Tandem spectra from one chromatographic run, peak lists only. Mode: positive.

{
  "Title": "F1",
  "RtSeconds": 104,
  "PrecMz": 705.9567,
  "mz_array": [644.014,622.029,602.027,393.961,640.995,629.355,582.012,643.313,644.996,643.934,158.999,601.977,613.945,649.977,289.947,617.961,703.992,320.034,330.953,646.006,188.975,398.943],
  "intensity_array": [999,263,205,125,96,94,84,84,82,66,64,64,62,62,59,59,59,57,55,55,51,51]
}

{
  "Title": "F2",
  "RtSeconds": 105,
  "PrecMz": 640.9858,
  "mz_array": [602.020,603.027,582.021,518.004,393.970,637.974,351.963,326.988,167.998,601.507,205.977,329.028,490.898,619.945,292.059,333.020,561.919,429.191,297.980,455.987,177.051,228.969],
  "intensity_array": [999,261,238,173,165,150,118,94,91,88,85,85,85,85,82,82,82,79,76,76,73,73]
}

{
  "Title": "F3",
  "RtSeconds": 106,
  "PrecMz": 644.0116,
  "mz_array": [644.011,641.001,641.506,602.022,642.005,603.025,640.917],
  "intensity_array": [999,216,54,41,29,10,6]
}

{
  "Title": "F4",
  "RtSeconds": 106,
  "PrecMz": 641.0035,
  "mz_array": [641.003,602.022,562.001,582.015,455.992,639.330,637.977,334.156,371.189,481.999,301.143,526.245,241.943,414.466,259.089,603.032,207.949,244.920,250.913,301.119,393.975,437.991],
  "intensity_array": [999,659,257,219,138,133,124,107,90,90,78,78,74,69,67,67,64,64,64,62,62,62]
}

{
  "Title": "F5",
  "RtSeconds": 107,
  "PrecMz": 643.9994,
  "mz_array": [641.006,602.014,641.504,582.022,603.019,479.012,208.973,254.921,549.184,517.997,529.548,540.008,604.020,270.885,642.009,633.831,230.113,223.930,160.925,331.947,640.914,631.001],
  "intensity_array": [999,690,355,241,124,121,112,108,96,92,92,87,87,83,83,80,78,76,73,71,71,69]
}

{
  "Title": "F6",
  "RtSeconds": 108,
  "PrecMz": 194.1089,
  "mz_array": [135.044,142.985,172.951,106.975,176.972,160.015,161.995,152.949,162.988,145.005,170.958,170.977,188.923],
  "intensity_array": [999,338,196,169,169,155,149,142,142,135,135,135,135]
}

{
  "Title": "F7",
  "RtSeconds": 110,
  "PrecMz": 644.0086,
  "mz_array": [644.011,602.025,641.002,603.028,641.508,582.018,186.069,562.008,559.465,141.077,417.012,398.978,531.211,337.121,459.978,641.391,309.950,541.999,291.943,595.946,621.986,243.943],
  "intensity_array": [999,158,140,75,60,33,21,21,19,19,18,18,18,16,16,16,15,15,15,15,15,14]
}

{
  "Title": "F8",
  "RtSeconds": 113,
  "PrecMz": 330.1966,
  "mz_array": [86.097,211.143,156.075,274.154,183.149,330.200,294.178,215.141,110.070,255.141,126.055,274.030,155.157,149.059,98.059,211.113,256.144,304.046,157.079,196.118,87.105,93.045],
  "intensity_array": [999,847,803,791,539,456,384,328,316,264,236,212,196,172,168,168,148,144,140,128,124,120]
}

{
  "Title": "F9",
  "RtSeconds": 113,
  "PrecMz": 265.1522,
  "mz_array": [177.051,166.087,265.153,120.078,145.032,116.071,117.030,248.118,263.136,203.015,168.078,149.065,178.052,121.102,167.085,156.084,256.046,82.076,185.098,259.137,228.961,254.895],
  "intensity_array": [999,195,193,165,116,114,106,96,94,73,71,69,69,67,63,61,61,57,57,57,55,49]
}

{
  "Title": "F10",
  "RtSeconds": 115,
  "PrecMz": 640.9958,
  "mz_array": [602.025,641.003,517.999,622.031,254.927,603.017,623.034,330.190,271.966,601.950,619.960,373.960,373.066,549.305,262.792,393.988,266.968,449.167,375.006,459.925,637.979,419.056],
  "intensity_array": [999,677,230,196,159,153,130,127,108,103,100,95,92,92,90,90,87,87,85,85,85,82]
}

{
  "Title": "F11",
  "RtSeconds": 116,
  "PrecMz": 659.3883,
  "mz_array": [659.390,641.001,602.024,449.245,349.178,642.027,546.314,156.076,505.757,352.198,161.045,211.140,329.948,474.899,603.022,288.927,350.170,388.249,499.604,621.343,112.088,294.174],
  "intensity_array": [999,444,397,223,138,138,120,112,112,103,97,94,94,94,94,85,82,82,82,82,79,79]
}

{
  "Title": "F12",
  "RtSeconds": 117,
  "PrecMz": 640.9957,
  "mz_array": [641.005,602.034,622.031,449.251,562.010,517.997,330.200,330.692,289.937,86.096,582.012,542.001,183.146,617.957,331.198,267.941,637.958,329.965,455.998,268.972,325.092,224.933],
  "intensity_array": [999,628,594,327,260,230,199,192,186,172,169,152,149,149,145,142,142,135,132,122,111,108]
}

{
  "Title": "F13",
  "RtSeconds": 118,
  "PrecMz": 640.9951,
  "mz_array": [602.026,622.031,641.001,156.074,330.198,449.249,603.029,582.029,562.019,561.284,499.990,585.379,312.182,231.909,366.048,307.105,463.548,170.088,213.070,391.052,419.190,369.971],
  "intensity_array": [999,870,857,413,390,339,220,156,146,135,125,125,115,108,105,102,102,98,98,98,98,95]
}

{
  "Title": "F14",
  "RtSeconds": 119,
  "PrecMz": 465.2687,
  "mz_array": [126.091,465.272,203.103,292.900,232.889,154.013,267.067,313.140,330.238,127.095,219.021,117.053,463.754,295.081,331.954,435.161,223.130,228.180,315.167,401.013,191.967,236.962],
  "intensity_array": [999,693,156,137,117,107,107,107,103,100,93,87,83,80,80,80,77,77,77,77,73,73]
}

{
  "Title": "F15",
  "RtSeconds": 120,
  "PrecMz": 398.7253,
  "mz_array": [398.725,156.077,251.150,223.154,110.070,133.969,178.133,367.000,387.208,195.111,213.122,164.105,252.150,378.217,391.023,196.070,285.944,138.061,388.216,356.994,381.006,369.185],
  "intensity_array": [999,827,519,433,258,226,202,172,130,123,123,116,116,101,96,93,93,89,86,84,84,81]
}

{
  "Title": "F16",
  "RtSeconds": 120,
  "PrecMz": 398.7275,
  "mz_array": [398.730,251.149,223.155,156.077,110.071,178.132,126.055,352.195,391.237,252.147,367.003,387.202,151.983,224.161,133.967,354.936,376.994,115.963,330.015,183.149,323.189,391.482],
  "intensity_array": [999,715,430,316,304,195,192,185,180,170,148,143,136,109,107,107,102,97,90,87,83,83]
}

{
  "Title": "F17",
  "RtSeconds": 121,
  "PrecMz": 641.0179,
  "mz_array": [602.022,330.197,622.030,603.025,562.008,538.020,582.014,449.238,455.990,311.945,457.980,623.024,495.697,583.017,330.142,546.323,266.944,580.582,579.927,243.943,421.003,261.945],
  "intensity_array": [999,512,385,272,217,197,197,191,179,156,145,136,116,113,110,110,104,101,98,96,96,93]
}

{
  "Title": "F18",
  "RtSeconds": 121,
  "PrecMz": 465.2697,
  "mz_array": [465.268,126.090,251.135,126.032,215.139,440.936,110.065,127.095,271.048,263.092,115.054,377.155,455.450,156.102,357.187,352.118,363.675,373.951,341.244,228.098,257.062,274.102],
  "intensity_array": [999,676,109,77,73,69,65,65,64,62,60,60,58,56,56,52,52,52,51,49,49,49]
}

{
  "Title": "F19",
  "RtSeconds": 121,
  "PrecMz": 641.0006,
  "mz_array": [641.005,602.028,622.036,330.196,518.008,603.026,637.957,289.937,247.930,138.050,553.377,542.002,211.140,314.937,131.955,287.939,582.039,229.042,353.948,378.977,245.974,408.993],
  "intensity_array": [999,564,338,231,168,132,121,116,114,110,107,105,87,87,85,85,85,83,78,78,74,74]
}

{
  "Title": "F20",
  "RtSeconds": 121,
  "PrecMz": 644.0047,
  "mz_array": [644.011,602.033,641.002,641.494,622.026,349.018,330.195,183.142,637.960,257.006,641.242,212.914,617.968,527.092,156.072,297.980,413.701,583.024,640.921,623.023,531.698,592.620],
  "intensity_array": [999,175,149,69,51,35,34,30,29,28,28,27,26,24,23,22,22,22,22,22,20,20]
}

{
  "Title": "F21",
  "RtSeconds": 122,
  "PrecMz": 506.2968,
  "mz_array": [506.299,409.245,312.192,215.134,126.047,195.112,464.157,98.060,200.148,265.054,412.939,407.055,168.059,206.044,216.137,371.114,186.059,315.047,332.099,396.723,441.154,434.939],
  "intensity_array": [999,223,210,133,81,71,63,54,53,51,45,41,39,39,39,39,38,38,38,38,38,36]
}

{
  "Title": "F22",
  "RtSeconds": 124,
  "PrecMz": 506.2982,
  "mz_array": [506.297,312.190,215.135,195.110,409.251,167.111,126.055,217.140,408.976,327.164,244.085,130.059,132.015,491.244,504.180,227.012,339.056,313.197,477.257,102.868,301.121,264.921],
  "intensity_array": [999,303,185,143,112,63,56,43,43,42,41,40,36,35,35,34,34,33,33,31,31,30]
}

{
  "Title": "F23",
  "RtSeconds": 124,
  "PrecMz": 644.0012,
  "mz_array": [644.008,641.004,602.022,641.508,622.033,252.929,125.996,227.959,562.002,539.998,582.000,512.204,236.106,479.991,184.067,330.004,247.930,251.927,621.533,542.014,194.953,449.244],
  "intensity_array": [999,481,412,132,71,64,60,51,47,45,45,43,42,41,40,40,39,39,38,37,35,35]
}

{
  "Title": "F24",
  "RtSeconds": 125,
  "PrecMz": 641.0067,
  "mz_array": [641.004,602.021,603.015,330.202,518.002,622.026,146.087,455.982,309.953,581.994,582.023,475.975,288.932,310.289,601.972,140.054,167.943,238.002,185.947,258.944,349.752,122.113],
  "intensity_array": [999,991,229,184,181,150,137,134,118,116,116,103,97,97,97,92,92,92,89,84,84,82]
}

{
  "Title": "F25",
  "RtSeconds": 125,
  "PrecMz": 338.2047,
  "mz_array": [338.206,167.118,260.027,173.085,199.130,249.131,146.053,175.115,206.087,323.100,144.100,193.113,198.080,177.071,215.034,132.099,255.137,275.069,176.915,246.058,86.087,215.063],
  "intensity_array": [999,843,799,666,666,622,555,555,555,555,511,511,511,489,489,466,466,466,444,444,422,400]
}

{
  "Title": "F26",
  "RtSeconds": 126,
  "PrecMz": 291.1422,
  "mz_array": [291.143,230.116,245.102,275.111,261.099,276.109,258.109,86.099,257.104,261.069,175.063,201.068,289.208,217.057,156.102,184.957,128.107,110.962,229.105,246.103,83.087,191.093],
  "intensity_array": [999,142,94,74,68,59,53,48,44,35,33,31,31,30,29,29,28,27,27,27,26,26]
}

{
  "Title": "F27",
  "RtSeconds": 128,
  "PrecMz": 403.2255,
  "mz_array": [214.141,385.211,156.075,394.221,385.718,376.209,376.713,196.128,293.187,394.720,395.215,403.228,275.168,110.076,272.981,157.079,330.199,378.010,115.966,147.097,331.192,173.026],
  "intensity_array": [999,889,613,613,506,435,350,308,260,250,227,211,188,140,130,126,126,123,117,117,114,110]
}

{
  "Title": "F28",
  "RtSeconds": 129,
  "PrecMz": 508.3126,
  "mz_array": [508.313,312.189,215.138,197.127,169.132,409.244,506.271,294.180,168.063,335.961,296.127,506.611,312.137,313.192,99.003,169.061,216.143,98.060,138.054,184.012,235.058,475.149],
  "intensity_array": [999,483,376,271,207,188,185,166,107,88,81,76,71,69,67,67,67,64,64,64,64,64]
}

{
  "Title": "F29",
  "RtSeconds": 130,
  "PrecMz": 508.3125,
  "mz_array": [508.314,312.191,409.242,169.131,215.136,506.306,506.294,197.127,410.240,313.189,198.127,195.109,450.328,312.152,216.145,462.115,199.134,318.217,174.136,261.127,218.052,283.350],
  "intensity_array": [999,357,228,185,100,94,82,79,63,60,44,41,40,40,35,32,31,31,30,30,29,29]
}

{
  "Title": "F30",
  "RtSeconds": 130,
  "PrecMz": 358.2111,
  "mz_array": [142.121,352.199,239.170,156.075,228.128,100.079,326.964,273.982,294.182,356.187,149.123,195.110,244.174,189.126,203.941,243.050,122.076,152.073,237.052,315.095,241.145,248.277],
  "intensity_array": [999,158,121,117,111,98,83,70,70,70,68,66,64,60,60,60,57,57,57,55,53,53]
}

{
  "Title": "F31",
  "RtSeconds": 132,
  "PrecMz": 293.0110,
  "mz_array": [293.008,291.143,245.099,261.098,258.126,230.104,185.132,276.135,274.168,80.052,192.010,228.988,233.108,263.096,87.104,138.996,258.095,77.040,277.218,276.108,185.096,275.113],
  "intensity_array": [999,776,141,141,123,90,82,77,74,72,72,69,67,67,61,61,61,59,59,56,54,54]
}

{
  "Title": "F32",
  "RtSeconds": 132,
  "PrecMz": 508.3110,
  "mz_array": [508.313,312.189,409.246,215.138,169.133,197.128,271.031,410.248,313.193,506.285,126.054,198.128,213.124,120.085,374.078,195.117,419.176,155.088,316.090,216.036,248.129,294.181],
  "intensity_array": [999,732,381,350,301,270,170,170,166,147,133,125,109,102,90,83,78,73,73,71,71,71]
}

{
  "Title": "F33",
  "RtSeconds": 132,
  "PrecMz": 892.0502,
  "mz_array": [622.029,271.029,623.036,156.010,540.005,272.033,273.022,475.994,157.012,331.948,621.939,558.029,622.952,709.027,415.970,393.980,247.929,477.984,245.937,271.123,309.954,737.674],
  "intensity_array": [999,607,169,152,115,69,57,31,31,26,26,25,23,22,21,20,19,19,18,18,17,17]
}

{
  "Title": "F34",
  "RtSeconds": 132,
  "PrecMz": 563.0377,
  "mz_array": [293.014,294.016,295.010,156.012,311.013,122.033,297.247,271.020,211.819,397.155,326.991,297.135,472.245,201.007,291.140,475.757,110.072,189.085,284.093,258.852,432.921,303.136],
  "intensity_array": [999,227,100,74,62,57,52,47,46,45,43,41,41,39,37,37,36,36,35,34,34,31]
}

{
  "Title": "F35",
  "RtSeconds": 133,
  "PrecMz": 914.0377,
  "mz_array": [293.011,644.012,294.014,295.009,622.019,311.011,358.343,396.844,315.006,297.710,775.092,814.669,645.022,703.696,156.008,186.078,481.052,588.953,705.283,290.012,507.008,544.915],
  "intensity_array": [999,265,211,117,95,88,62,62,61,58,55,53,52,52,50,50,50,50,49,47,47,45]
}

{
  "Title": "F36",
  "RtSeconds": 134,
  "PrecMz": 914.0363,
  "mz_array": [293.010,294.017,295.010,644.008,311.017,622.027,883.833,156.011,674.101,294.062,235.974,645.005,314.002,125.026,353.087,591.474,643.163,828.093,568.036,217.165,332.022,470.140],
  "intensity_array": [999,172,167,163,92,75,66,63,63,55,54,54,48,44,43,43,43,43,42,40,40,39]
}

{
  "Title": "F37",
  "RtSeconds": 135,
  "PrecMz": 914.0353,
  "mz_array": [293.010,622.029,295.014,433.966,311.015,357.024,294.017,593.774,229.171,138.050,544.388,606.942,367.980,701.376,602.642,472.904,510.876,353.058,730.989,452.946,549.603,575.494],
  "intensity_array": [999,135,104,99,97,97,93,91,83,80,80,80,76,76,74,72,72,70,66,63,61,61]
}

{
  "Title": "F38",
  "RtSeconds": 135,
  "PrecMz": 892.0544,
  "mz_array": [622.030,271.029,156.010,623.032,558.017,272.029,540.001,273.030,477.993,475.986,622.988,624.008,157.012,331.951,454.527,455.990,628.107,715.050,568.638,889.849,207.921,395.996],
  "intensity_array": [999,426,192,76,69,63,58,53,52,40,35,34,33,33,33,30,27,26,25,25,24,23]
}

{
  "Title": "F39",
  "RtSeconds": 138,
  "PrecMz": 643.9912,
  "mz_array": [641.003,602.020,603.027,641.499,642.014,334.398,204.084,364.171,463.988,635.744,246.920,559.017,476.027,288.934,641.212,105.034,207.987,210.922,371.966,617.968,562.011,624.151],
  "intensity_array": [999,324,147,139,117,80,70,61,58,58,56,55,53,52,52,50,50,50,50,50,48,48]
}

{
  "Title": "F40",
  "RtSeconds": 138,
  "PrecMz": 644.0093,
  "mz_array": [644.012,641.006,602.028,641.502,641.985,603.028,323.842,542.022,290.924,518.007,641.458,548.045,617.983,331.157,549.464,455.993,196.838,319.721,556.001,138.051,162.964,366.847],
  "intensity_array": [999,307,201,83,59,57,45,44,41,41,41,39,37,36,36,36,34,34,34,33,32,32]
}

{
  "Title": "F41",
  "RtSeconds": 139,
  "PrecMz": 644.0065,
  "mz_array": [644.008,641.004,602.021,641.509,540.005,562.009,603.016,287.952,396.955,444.023,455.991,641.453,435.092,309.938,360.049,605.376,640.943,337.116,513.561,641.993,642.194,138.055],
  "intensity_array": [999,316,189,87,44,37,35,32,30,29,28,27,26,24,23,22,22,21,21,21,21,20]
}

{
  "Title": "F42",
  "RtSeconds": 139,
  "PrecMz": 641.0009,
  "mz_array": [641.005,602.020,582.003,311.945,637.980,599.964,622.028,257.079,393.978,403.210,603.028,247.926,562.013,521.423,372.982,455.996,145.048,441.106,574.442,199.105,292.944,473.544],
  "intensity_array": [999,724,171,115,110,104,99,88,88,83,83,77,77,72,70,68,65,63,63,61,59,59]
}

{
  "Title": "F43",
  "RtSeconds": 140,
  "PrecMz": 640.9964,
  "mz_array": [641.001,602.028,582.008,538.009,290.013,517.997,501.666,469.753,455.987,131.958,353.957,469.804,415.977,265.083,269.924,617.959,227.096,502.984,535.492,295.934,580.788,186.959],
  "intensity_array": [999,562,137,121,105,94,92,88,78,72,72,72,70,68,64,64,62,62,62,59,59,57]
}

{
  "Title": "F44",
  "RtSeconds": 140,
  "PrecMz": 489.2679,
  "mz_array": [265.084,376.180,348.122,215.105,476.256,279.132,422.225,350.133,132.049,363.928,405.184,215.015,112.113,229.198,361.205,362.829,475.216,169.127,388.977,417.201,250.956,437.044],
  "intensity_array": [999,922,555,504,427,384,384,350,341,316,316,307,290,282,273,256,256,248,248,248,239,239]
}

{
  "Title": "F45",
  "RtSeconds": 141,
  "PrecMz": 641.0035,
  "mz_array": [641.000,602.025,582.028,622.021,562.004,435.973,264.926,297.213,256.844,147.008,580.495,619.967,247.931,266.062,285.981,431.160,476.973,286.951,393.969,274.092,463.164,603.019],
  "intensity_array": [999,402,158,130,116,95,84,84,80,74,72,72,67,67,67,65,65,63,63,61,61,61]
}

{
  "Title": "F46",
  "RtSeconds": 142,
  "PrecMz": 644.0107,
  "mz_array": [644.011,641.002,602.017,542.005,604.041,84.952,562.015,499.993,622.034,477.983,582.017,302.064,603.022,640.267,641.508,443.932,601.787,537.994,576.704,255.974,631.037,642.460],
  "intensity_array": [999,232,90,32,31,27,27,25,24,22,22,22,22,21,21,20,20,20,20,19,19,19]
}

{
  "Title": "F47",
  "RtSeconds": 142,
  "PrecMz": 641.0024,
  "mz_array": [602.028,640.997,518.002,582.023,191.960,389.022,143.017,323.021,435.977,125.973,622.029,541.999,637.970,260.912,353.963,466.076,204.098,290.789,409.081,604.049,491.654,298.011],
  "intensity_array": [999,611,210,121,91,89,83,83,81,79,77,73,73,71,65,65,59,59,59,59,57,55]
}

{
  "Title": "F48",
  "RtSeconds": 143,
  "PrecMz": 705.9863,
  "mz_array": [644.011,705.978,645.009,602.022,415.096,704.205,339.088,581.635,622.026,577.056,381.078,396.095,520.459,521.009,495.123,598.593,482.922,630.355,643.654,562.007,578.618,643.917],
  "intensity_array": [999,378,232,188,101,99,92,89,89,84,82,79,77,74,72,69,67,67,67,64,64,64]
}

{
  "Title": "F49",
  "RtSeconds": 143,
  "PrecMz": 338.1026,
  "mz_array": [338.104,219.016,317.997,236.138,319.110,151.014,197.048,234.923,124.035,132.076,299.079,220.098,144.076,269.131,320.282,111.075,271.013,146.096,268.129,336.142,291.132,318.943],
  "intensity_array": [999,327,327,309,309,282,272,263,245,236,236,227,209,209,209,200,200,182,182,182,163,154]
}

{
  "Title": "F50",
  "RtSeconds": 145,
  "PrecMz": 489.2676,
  "mz_array": [155.117,489.265,265.085,376.187,251.065,229.201,119.050,253.085,266.088,223.069,322.138,405.221,112.113,183.147,217.128,464.268,476.257,231.094,279.132,348.131,383.040,120.058],
  "intensity_array": [999,918,805,637,387,375,356,343,343,337,319,312,306,306,300,287,287,275,275,269,269,262]
}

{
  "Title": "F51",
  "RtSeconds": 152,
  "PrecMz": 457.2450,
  "mz_array": [457.244,264.139,263.133,439.181,147.043,360.188,455.245,126.054,204.102,454.231,230.147,292.200,397.248,140.069,221.104,310.209,442.756,179.064,195.108,446.234,168.115,198.110],
  "intensity_array": [999,288,285,197,155,145,124,109,105,97,93,93,81,76,74,74,74,71,71,69,67,67]
}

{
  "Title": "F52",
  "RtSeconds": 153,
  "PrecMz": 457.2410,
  "mz_array": [457.243,263.136,133.085,204.096,455.229,86.099,360.186,361.191,275.226,308.197,264.141,163.032,242.156,454.233,293.197,234.041,270.023,299.937,135.096,214.044,195.079,435.434],
  "intensity_array": [999,462,253,230,206,197,155,149,146,143,134,131,122,119,107,89,89,89,86,86,83,83]
}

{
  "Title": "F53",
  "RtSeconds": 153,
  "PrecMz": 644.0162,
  "mz_array": [644.011,641.008,602.025,582.017,393.972,583.014,641.502,248.910,455.989,526.911,582.057,189.940,617.943,517.341,501.289,420.200,548.198,126.052,293.137,351.935,379.000,147.120],
  "intensity_array": [999,238,200,65,54,42,42,29,28,28,28,27,26,26,24,23,23,22,21,21,21,20]
}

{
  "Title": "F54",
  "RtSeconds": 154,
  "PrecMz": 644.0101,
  "mz_array": [644.007,640.999,602.031,562.010,641.488,603.022,641.457,201.045,349.007,450.151,171.954,243.936,373.958,251.928,98.100,552.580,91.035,224.950,150.055,259.046,271.928,399.284],
  "intensity_array": [999,485,206,67,57,56,49,45,40,40,39,39,38,37,36,36,35,35,33,33,33,32]
}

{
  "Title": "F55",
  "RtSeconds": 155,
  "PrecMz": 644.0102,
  "mz_array": [644.013,641.000,602.024,641.497,603.026,642.366,562.012,642.018,641.247,455.942,543.137,582.028,542.002,352.027,352.177,247.917,351.959,519.019,223.038,548.594,416.035,422.224],
  "intensity_array": [999,378,187,105,65,31,26,26,25,23,23,23,20,19,19,17,17,16,16,16,15,15]
}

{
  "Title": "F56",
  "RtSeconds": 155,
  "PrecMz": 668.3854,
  "mz_array": [622.024,668.384,214.143,614.357,409.249,312.193,303.164,632.366,293.183,178.122,633.372,275.172,211.144,215.134,582.017,641.504,339.186,665.323,321.176,172.985,651.349,312.161],
  "intensity_array": [999,774,421,341,296,279,258,255,249,237,225,199,196,187,160,160,148,139,136,125,122,119]
}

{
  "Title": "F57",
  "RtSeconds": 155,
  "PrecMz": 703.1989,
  "mz_array": [644.009,162.054,703.200,645.004,622.043,191.052,316.078,190.045,334.092,302.168,442.112,602.024,225.924,462.548,577.043,601.168,393.240,652.054,401.044,374.928,434.469,501.997],
  "intensity_array": [999,501,263,133,107,93,75,74,68,67,60,60,58,58,58,58,56,56,54,53,53,53]
}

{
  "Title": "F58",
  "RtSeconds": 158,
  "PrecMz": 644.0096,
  "mz_array": [644.009,641.002,602.028,641.512,186.963,397.971,582.024,455.980,321.182,518.009,261.960,140.070,508.036,479.132,539.112,165.944,328.990,556.193,285.057,303.029,308.191,320.008],
  "intensity_array": [999,311,247,161,67,64,62,57,55,46,44,38,38,36,36,34,33,33,32,32,32,32]
}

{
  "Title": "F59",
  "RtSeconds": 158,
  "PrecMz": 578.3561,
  "mz_array": [578.356,312.190,409.246,215.138,142.122,267.167,570.801,239.179,140.067,126.056,357.231,247.111,247.184,419.080,460.237,462.711,460.502,393.981,416.049,517.275,469.567,567.691],
  "intensity_array": [999,630,598,576,530,236,171,145,142,120,116,107,107,107,107,107,103,100,97,97,94,94]
}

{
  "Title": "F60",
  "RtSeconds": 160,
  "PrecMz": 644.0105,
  "mz_array": [644.013,641.006,602.021,641.510,340.200,562.031,603.027,601.959,369.110,456.887,373.207,195.920,307.994,243.936,306.036,244.926,550.115,590.621,302.114,308.073,375.073,314.979],
  "intensity_array": [999,361,301,138,59,59,54,48,45,45,44,41,40,39,39,38,38,38,37,37,37,35]
}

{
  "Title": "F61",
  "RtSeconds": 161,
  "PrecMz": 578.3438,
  "mz_array": [215.138,142.122,409.241,312.189,140.069,410.289,412.018,472.803,267.166,461.017,454.081,191.054,406.067,413.482,552.859,190.011,195.075,223.174,337.039,411.242,400.139,425.203],
  "intensity_array": [999,968,892,821,329,259,228,223,208,188,167,157,152,152,142,137,137,137,137,137,132,132]
}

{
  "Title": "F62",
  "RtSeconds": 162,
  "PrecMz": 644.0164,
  "mz_array": [644.011,641.000,602.022,603.026,582.018,641.504,162.056,510.012,481.989,542.025,484.237,391.235,617.982,638.002,562.011,509.010,536.660,216.135,247.922,329.180,642.006,224.931],
  "intensity_array": [999,266,212,95,83,72,65,62,56,55,52,51,51,48,47,45,45,44,44,44,44,43]
}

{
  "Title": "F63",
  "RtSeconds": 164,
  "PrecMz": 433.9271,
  "mz_array": [147.042,204.100,292.198,275.172,119.051,321.191,221.123,140.074,254.161,146.163,187.142,222.951,98.060,173.050,270.145,376.752,413.038,313.103,404.964,183.149,199.027,265.082],
  "intensity_array": [999,990,425,243,120,118,100,84,84,82,82,82,75,75,75,75,75,73,73,68,68,68]
}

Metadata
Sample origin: Homo sapiens
MS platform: impact
Study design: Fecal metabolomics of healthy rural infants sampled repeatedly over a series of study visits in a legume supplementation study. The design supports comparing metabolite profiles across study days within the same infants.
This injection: time: day 12; extract: ethanol-water (9:1); method: C18 reverse phase, ESI positive, Maxis Impact HD; clinical group: healthy; material: feces
Project: Malawi Legume Study
